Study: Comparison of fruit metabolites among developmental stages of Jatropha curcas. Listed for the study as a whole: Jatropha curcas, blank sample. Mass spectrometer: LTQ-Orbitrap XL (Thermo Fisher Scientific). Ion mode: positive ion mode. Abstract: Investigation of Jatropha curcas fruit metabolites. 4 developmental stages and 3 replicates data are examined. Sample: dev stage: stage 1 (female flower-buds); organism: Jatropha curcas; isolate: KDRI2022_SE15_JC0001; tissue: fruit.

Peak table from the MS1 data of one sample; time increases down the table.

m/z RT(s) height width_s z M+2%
269.949 294 3.1e5 27 - -
498.906 294 2.5e5 22 1 -
184.960 294 2.5e5 12 - -
269.011 294 2.3e5 24 - -
532.919 294 2.2e5 19 - -
468.914 294 2.1e5 21 1 66
427.950 294 1.9e5 22 - -
173.067 294 1.7e5 19 - -
330.006 294 1.5e5 22 - -
339.469 294 1.5e5 18 - -
385.927 294 1.4e5 24 - -
547.916 294 1.3e5 12 - -
397.958 294 1.2e5 21 - -
367.465 294 1.2e5 24 - -
165.051 294 1.2e5 27 - -
368.464 294 1.0e5 21 - -
284.053 294 9.6e4 18 - -
151.024 294 9.5e4 22 - -
120.013 294 9.0e4 18 - -
224.985 294 9.0e4 16 - -
519.422 294 8.9e4 21 - -
266.982 294 8.4e4 24 - -
517.923 294 8.3e4 19 - -
668.880 294 8.3e4 18 - -
189.097 296 7.0e5 25 - -
152.033 296 5.2e5 25 - -
303.078 296 5.1e5 24 1 -
311.972 296 4.0e5 25 1 18
268.014 296 3.8e5 27 - -
267.020 296 3.8e5 25 - -
244.021 296 3.7e5 25 - -
383.929 296 3.2e5 24 - -
151.029 296 3.0e5 10 - -
329.006 296 2.9e5 27 - -
151.043 296 2.1e5 18 - -
151.026 296 2.1e5 18 - -
111.006 296 1.5e5 18 - -
366.965 296 1.3e5 19 - -
431.437 296 1.3e5 22 - -
151.044 296 1.2e5 22 - -
288.042 296 1.1e5 25 - -
347.476 296 9.2e4 10 - -
491.610 296 9.0e4 22 - -
223.980 296 9.0e4 21 - -
148.051 296 8.8e4 21 - -
197.041 297 7.4e5 25 - -
188.077 297 4.6e5 25 - -
132.998 297 4.6e5 25 - -
310.975 297 3.8e5 25 - -
283.026 297 3.6e5 25 1 -
270.946 297 3.4e5 25 - -
175.045 297 2.8e5 27 - -
211.093 297 2.7e5 21 - -
252.984 297 2.3e5 21 - -
223.994 297 1.7e5 9 - -
253.983 297 1.7e5 16 2 -
103.050 297 1.6e5 22 - -
182.955 297 1.5e5 19 - -
223.995 297 1.4e5 15 - -
157.018 297 1.4e5 24 - -
130.043 297 1.3e5 25 - -
265.009 297 1.2e5 22 - -
265.022 297 1.2e5 18 - -
111.061 297 1.1e5 28 - -
151.022 297 1.1e5 19 - -
265.023 297 1.0e5 21 - -
537.936 297 9.6e4 21 - -
190.074 297 9.5e4 15 - -
124.025 297 8.8e4 25 - -
151.050 297 8.7e4 25 - -
401.940 297 8.3e4 21 - -
157.015 299 4.7e5 27 - -
384.926 299 3.8e5 24 - -
245.018 299 3.7e5 27 - -
130.041 299 3.0e5 25 - -
531.920 299 1.6e5 18 - -
400.939 299 1.5e5 24 - -
269.995 299 1.3e5 24 - -
518.922 299 1.2e5 21 - -
262.032 299 1.0e5 22 - -
461.931 299 9.8e4 19 - -
518.422 299 9.1e4 21 - -
582.395 299 9.0e4 12 - -
611.890 299 8.8e4 16 - -
544.589 299 8.5e4 7 - -
151.038 300 8.6e5 15 - -
442.986 300 3.5e5 24 - -
216.072 300 3.0e5 25 - -
497.910 300 2.5e5 24 - -
339.967 300 2.4e5 25 1 -
286.959 300 2.4e5 25 1 -
395.960 300 2.4e5 22 - -
546.417 300 2.2e5 9 2 -
192.062 300 2.2e5 22 - -
170.070 300 2.0e5 15 - -
417.940 300 2.0e5 13 2 -
532.419 300 1.8e5 21 - -
582.583 300 1.7e5 10 3 -
296.943 300 1.5e5 24 - -
417.439 300 1.4e5 19 - -
